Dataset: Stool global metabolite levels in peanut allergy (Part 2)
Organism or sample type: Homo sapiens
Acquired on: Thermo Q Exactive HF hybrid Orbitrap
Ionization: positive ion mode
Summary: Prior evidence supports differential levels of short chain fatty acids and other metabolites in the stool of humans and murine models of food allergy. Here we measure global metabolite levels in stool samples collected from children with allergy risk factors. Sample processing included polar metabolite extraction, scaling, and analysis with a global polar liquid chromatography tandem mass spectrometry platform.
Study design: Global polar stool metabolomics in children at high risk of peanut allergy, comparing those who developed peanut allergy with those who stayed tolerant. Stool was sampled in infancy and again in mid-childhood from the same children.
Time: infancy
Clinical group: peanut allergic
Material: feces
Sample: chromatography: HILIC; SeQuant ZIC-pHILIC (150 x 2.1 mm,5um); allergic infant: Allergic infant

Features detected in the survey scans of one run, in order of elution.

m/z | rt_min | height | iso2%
213.0989 | 24.53 | 1.5e5 | -
202.9220 | 24.55 | 6.3e5 | -
216.2074 | 24.55 | 3.5e5 | -
203.9561 | 24.55 | 1.5e5 | -
152.1286 | 24.57 | 1.9e5 | -
203.9561 | 24.64 | 1.5e5 | -
74.0609 | 24.64 | 1.3e5 | -
119.0401 | 24.92 | 1.1e5 | -
143.0401 | 24.95 | 1.6e5 | -
203.9561 | 25.14 | 1.3e5 | -
152.1286 | 25.42 | 2.4e5 | -
213.0989 | 25.42 | 1.5e5 | -
234.9183 | 25.55 | 1.2e5 | -
234.0779 | 25.55 | 1.1e5 | -
234.9184 | 25.74 | 1.5e5 | -
213.0988 | 26.00 | 1.4e5 | -
234.0772 | 26.29 | 2.3e5 | -
129.9573 | 26.29 | 1.4e5 | -
203.9560 | 26.29 | 1.3e5 | -
128.9277 | 26.31 | 1.2e5 | -
128.9281 | 26.35 | 1.2e5 | -
128.9802 | 26.37 | 1.4e5 | -
296.9183 | 26.41 | 4.7e5 | -
274.9112 | 26.41 | 2.1e5 | -
358.9171 | 26.41 | 1.8e5 | -
358.9199 | 26.41 | 1.7e5 | -
380.8989 | 26.41 | 1.5e5 | -
318.9015 | 26.41 | 1.3e5 | -
274.9362 | 26.44 | 5.1e5 | -
212.9366 | 26.44 | 1.2e5 | -
147.9985 | 26.46 | 1.5e5 | -
128.9276 | 26.46 | 1.4e5 | -
234.0777 | 26.48 | 2.3e5 | -
274.9092 | 26.48 | 1.8e5 | -
380.9021 | 26.48 | 1.4e5 | -
130.9582 | 26.48 | 1.1e5 | -
318.8989 | 26.52 | 1.7e5 | -
136.9503 | 26.52 | 1.3e5 | -
147.9986 | 26.52 | 1.2e5 | -
128.9805 | 26.52 | 1.1e5 | -
203.9562 | 26.56 | 1.3e5 | -
74.0608 | 26.56 | 1.2e5 | -
113.0909 | 26.60 | 1.1e5 | -
116.0824 | 26.71 | 1.4e5 | -
234.9183 | 26.79 | 2.2e5 | -
146.9808 | 26.81 | 2.3e5 | -
216.2074 | 26.81 | 1.8e5 | -
234.9184 | 26.94 | 1.4e5 | -
216.2075 | 27.01 | 1.7e5 | -
234.0779 | 27.05 | 1.3e5 | -
234.0774 | 27.14 | 1.2e5 | -
202.9220 | 27.16 | 4.5e5 | -
143.0401 | 27.16 | 1.7e5 | -
203.9562 | 27.18 | 1.1e5 | -
143.0401 | 27.29 | 1.9e5 | -
216.2075 | 27.29 | 1.1e5 | -
119.0401 | 27.38 | 1.8e5 | -
162.9296 | 27.38 | 1.6e5 | -
146.9808 | 27.44 | 1.8e5 | -
86.9094 | 27.44 | 1.7e5 | -
84.9120 | 27.47 | 4.8e5 | -
184.9204 | 27.47 | 2.0e5 | -
213.0989 | 27.47 | 1.8e5 | -
200.8945 | 27.60 | 1.0e5 | -
202.1919 | 27.63 | 1.3e5 | -
122.9461 | 27.74 | 2.1e5 | -
153.9582 | 27.78 | 3.8e5 | -
94.9133 | 27.78 | 1.0e5 | -
112.9318 | 27.81 | 1.2e5 | -
194.8775 | 27.83 | 2.8e5 | -
276.8306 | 27.83 | 1.8e5 | -
338.8311 | 27.85 | 2.5e5 | 29
238.8749 | 27.85 | 1.1e5 | -
232.8422 | 27.87 | 2.0e5 | -
131.1184 | 27.87 | 1.2e5 | -
276.8325 | 27.89 | 2.8e5 | -
338.8330 | 27.89 | 2.7e5 | -
162.8999 | 27.91 | 4.7e5 | -
216.8683 | 27.91 | 3.1e5 | -
238.8766 | 27.91 | 1.3e5 | -
202.1919 | 27.91 | 1.2e5 | -
202.1920 | 28.00 | 1.1e5 | -
131.1185 | 28.12 | 1.5e5 | -
216.8686 | 28.12 | 1.3e5 | -
200.8945 | 28.31 | 1.1e5 | -
184.9206 | 28.49 | 1.2e5 | -
146.9808 | 28.60 | 1.5e5 | -
234.0775 | 28.89 | 1.2e5 | -
203.9562 | 28.89 | 1.1e5 | -
203.9559 | 29.04 | 1.2e5 | -
136.9503 | 29.15 | 1.1e5 | -
131.1184 | 29.24 | 1.2e5 | -
136.9503 | 29.24 | 1.1e5 | -
234.0777 | 29.33 | 1.1e5 | -
234.0777 | 29.57 | 1.2e5 | -
234.0778 | 29.79 | 1.1e5 | -
203.9561 | 29.81 | 1.3e5 | -
214.0912 | 29.81 | 1.1e5 | -
